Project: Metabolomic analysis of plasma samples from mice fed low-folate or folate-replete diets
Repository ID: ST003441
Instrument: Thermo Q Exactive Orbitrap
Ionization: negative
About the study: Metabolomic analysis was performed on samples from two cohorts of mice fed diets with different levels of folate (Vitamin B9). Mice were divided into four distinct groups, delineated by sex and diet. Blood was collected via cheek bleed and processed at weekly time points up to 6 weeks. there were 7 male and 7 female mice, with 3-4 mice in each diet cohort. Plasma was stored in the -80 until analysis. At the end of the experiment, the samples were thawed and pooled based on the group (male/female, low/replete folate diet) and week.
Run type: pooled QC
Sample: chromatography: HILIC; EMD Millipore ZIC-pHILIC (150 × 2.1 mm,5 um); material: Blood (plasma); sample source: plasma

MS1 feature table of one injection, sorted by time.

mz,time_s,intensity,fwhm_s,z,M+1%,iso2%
269.213,724,1.6e4,16,-,-,-
611.149,725,9.6e4,12,-,-,-
242.104,725,1.6e4,43,-,-,-
360.879,725,1.5e4,11,-,-,-
379.910,725,1.5e4,7,-,-,-
287.954,726,6.1e4,17,-,-,-
308.073,726,2.2e4,11,-,-,-
250.907,726,1.7e4,29,-,-,-
274.925,726,1.5e4,14,-,-,-
260.929,728,2.9e4,18,-,-,-
348.917,728,2.8e4,13,-,-,-
270.939,728,2.7e4,14,-,-,-
391.909,728,2.0e4,18,-,-,-
140.979,729,8.5e4,166,-,-,-
210.973,729,6.6e4,18,-,-,-
365.932,729,2.7e4,12,-,-,-
172.143,729,1.9e4,16,-,-,-
268.072,729,1.8e4,14,-,-,-
366.928,730,9.3e4,16,1,22,-
289.950,730,2.6e4,17,-,-,-
290.947,730,1.9e4,11,-,-,-
498.833,730,1.8e4,44,-,-,-
141.056,730,1.8e4,70,-,-,-
268.925,730,1.6e4,7,-,-,-
155.002,730,1.5e4,13,-,-,-
151.077,730,1.5e4,29,-,-,-
392.865,731,2.8e4,38,-,-,-
373.040,731,2.4e4,6,-,-,-
436.829,731,2.3e4,64,-,-,-
418.848,731,2.2e4,12,-,-,-
209.977,731,2.0e4,10,-,-,-
171.031,731,1.5e4,20,-,-,-
325.185,732,3.8e4,76,-,-,-
414.847,732,2.3e4,61,-,-,-
418.909,732,2.1e4,10,-,-,-
305.177,732,1.6e4,17,-,-,-
508.814,734,1.9e4,6,-,-,-
412.093,734,1.7e4,8,-,-,-
219.052,734,1.6e4,23,-,-,-
212.076,734,1.6e4,11,-,-,-
